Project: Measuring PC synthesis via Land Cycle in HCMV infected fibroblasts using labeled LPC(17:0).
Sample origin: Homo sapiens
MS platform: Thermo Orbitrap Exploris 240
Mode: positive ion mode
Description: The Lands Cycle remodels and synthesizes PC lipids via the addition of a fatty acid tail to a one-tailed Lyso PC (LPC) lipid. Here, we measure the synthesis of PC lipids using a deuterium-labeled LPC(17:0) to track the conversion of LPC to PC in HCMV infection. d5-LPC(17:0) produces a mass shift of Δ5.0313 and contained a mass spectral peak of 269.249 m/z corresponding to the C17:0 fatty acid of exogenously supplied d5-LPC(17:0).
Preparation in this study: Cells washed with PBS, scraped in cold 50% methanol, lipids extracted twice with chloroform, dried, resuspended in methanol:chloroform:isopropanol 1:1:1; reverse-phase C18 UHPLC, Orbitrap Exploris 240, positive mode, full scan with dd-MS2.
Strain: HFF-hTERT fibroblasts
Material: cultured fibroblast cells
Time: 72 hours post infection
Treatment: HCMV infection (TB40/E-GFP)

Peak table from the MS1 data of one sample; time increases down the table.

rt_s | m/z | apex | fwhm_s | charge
341 | 299.2944 | 1.2e5 | 6 | -
341 | 418.3890 | 1.2e5 | 5 | -
341 | 327.3256 | 1.1e5 | 6 | -
341 | 419.2621 | 9.3e4 | 10 | -
341 | 706.5012 | 8.6e4 | 3 | -
341 | 464.2641 | 8.5e4 | 13 | -
341 | 517.2726 | 8.4e4 | 6 | -
341 | 542.4259 | 7.7e4 | 18 | -
341 | 422.3128 | 6.8e4 | 4 | -
341 | 443.2680 | 4.8e5 | 5 | 1
341 | 419.3525 | 1.3e5 | 5 | -
341 | 417.3574 | 1.1e5 | 6 | -
341 | 466.2747 | 1.0e5 | 4 | -
341 | 744.5166 | 9.2e4 | 14 | -
342 | 489.3187 | 3.7e5 | 4 | 1
342 | 734.5325 | 1.5e5 | 9 | -
342 | 367.3360 | 1.2e5 | 7 | -
342 | 835.2388 | 8.3e4 | 3 | -
342 | 702.2135 | 2.0e5 | 5 | 1
342 | 393.2636 | 1.7e5 | 6 | -
343 | 467.3367 | 4.7e5 | 5 | 1
343 | 825.6775 | 2.3e5 | 4 | 1
343 | 483.3467 | 8.7e4 | 28 | -
343 | 522.4367 | 8.1e4 | 3 | -
344 | 438.5032 | 3.3e5 | 4 | 1
344 | 507.3292 | 2.2e5 | 6 | 1
344 | 1125.6887 | 1.8e5 | 4 | 1
344 | 586.4682 | 1.3e5 | 4 | -
344 | 1147.6705 | 1.3e5 | 4 | 1
344 | 723.5360 | 8.3e4 | 10 | -
344 | 772.6148 | 7.9e4 | 3 | -
344 | 732.5532 | 8.5e4 | 18 | 1
344 | 529.3112 | 7.2e4 | 3 | -
345 | 486.4153 | 2.4e5 | 4 | 1
345 | 407.2771 | 1.8e5 | 4 | -
345 | 385.2949 | 1.7e5 | 4 | 1
346 | 267.2318 | 9.2e4 | 6 | -
346 | 966.6300 | 1.7e5 | 4 | 1
346 | 278.2454 | 8.7e4 | 13 | -
346 | 235.2056 | 8.4e4 | 5 | -
346 | 502.4619 | 7.8e4 | 4 | 1
346 | 672.5048 | 7.1e4 | 5 | -
347 | 423.3234 | 3.5e5 | 4 | 1
347 | 441.3548 | 2.5e5 | 4 | 1
347 | 394.3461 | 1.0e5 | 8 | -
347 | 419.3731 | 9.3e4 | 4 | -
347 | 732.5176 | 8.4e4 | 21 | -
347 | 452.1652 | 7.2e4 | 19 | -
347 | 883.7193 | 2.1e5 | 5 | 1
347 | 494.3605 | 1.5e5 | 4 | 1
347 | 331.3207 | 1.3e5 | 5 | -
347 | 764.5441 | 7.8e4 | 9 | 1
348 | 1151.7041 | 1.1e5 | 5 | 1
348 | 358.3083 | 7.7e4 | 6 | -
349 | 336.3262 | 8.3e5 | 4 | 1
349 | 950.6351 | 6.1e5 | 4 | 1
349 | 319.2995 | 1.3e5 | 4 | -
349 | 955.5904 | 9.7e4 | 4 | 1
349 | 437.4465 | 8.8e4 | 5 | -
349 | 1034.7284 | 8.1e4 | 3 | 1
349 | 474.3791 | 7.2e4 | 10 | -
349 | 1173.6858 | 6.9e4 | 4 | -
349 | 240.2686 | 6.9e5 | 11 | 1
350 | 417.2743 | 3.8e5 | 6 | 1
350 | 412.3190 | 1.4e5 | 6 | 1
350 | 941.7614 | 1.3e5 | 4 | 1
350 | 706.5018 | 1.0e5 | 7 | 1
350 | 426.4306 | 9.5e4 | 4 | -
350 | 309.2766 | 7.6e4 | 3 | -
350 | 347.2921 | 7.2e4 | 4 | -
350 | 674.5044 | 7.1e4 | 13 | 1
351 | 325.3101 | 3.2e5 | 4 | 1
351 | 496.4123 | 1.9e5 | 6 | 1
351 | 342.3367 | 1.6e5 | 4 | -
351 | 453.4415 | 1.1e5 | 5 | 1
351 | 307.2995 | 9.6e4 | 5 | -
351 | 276.2686 | 8.5e4 | 4 | -
351 | 422.1981 | 7.2e4 | 8 | -
351 | 383.3157 | 1.6e5 | 5 | -
352 | 418.2042 | 2.7e5 | 6 | 1
352 | 397.3787 | 1.3e5 | 4 | 1
352 | 311.2945 | 1.1e5 | 7 | -
352 | 648.4601 | 1.1e5 | 8 | -
352 | 423.3084 | 7.5e4 | 4 | -
352 | 582.4727 | 1.5e5 | 4 | 1
352 | 407.2793 | 1.4e5 | 6 | 1
352 | 1139.7039 | 1.3e5 | 4 | 1
352 | 324.3261 | 1.0e5 | 4 | -
352 | 525.3163 | 1.0e5 | 4 | -
353 | 503.3343 | 3.2e5 | 4 | 1
353 | 1372.7940 | 2.3e5 | 4 | 1
354 | 1394.7755 | 1.3e5 | 5 | 1
354 | 481.3522 | 3.3e5 | 6 | 1
354 | 490.3892 | 1.9e5 | 4 | 1
354 | 521.3447 | 1.8e5 | 4 | -
354 | 269.2475 | 1.7e5 | 6 | -
354 | 807.5522 | 1.0e5 | 5 | 1
355 | 464.3733 | 6.5e5 | 5 | 1
355 | 798.5888 | 5.6e5 | 4 | 1
355 | 435.3218 | 5.0e5 | 4 | 1
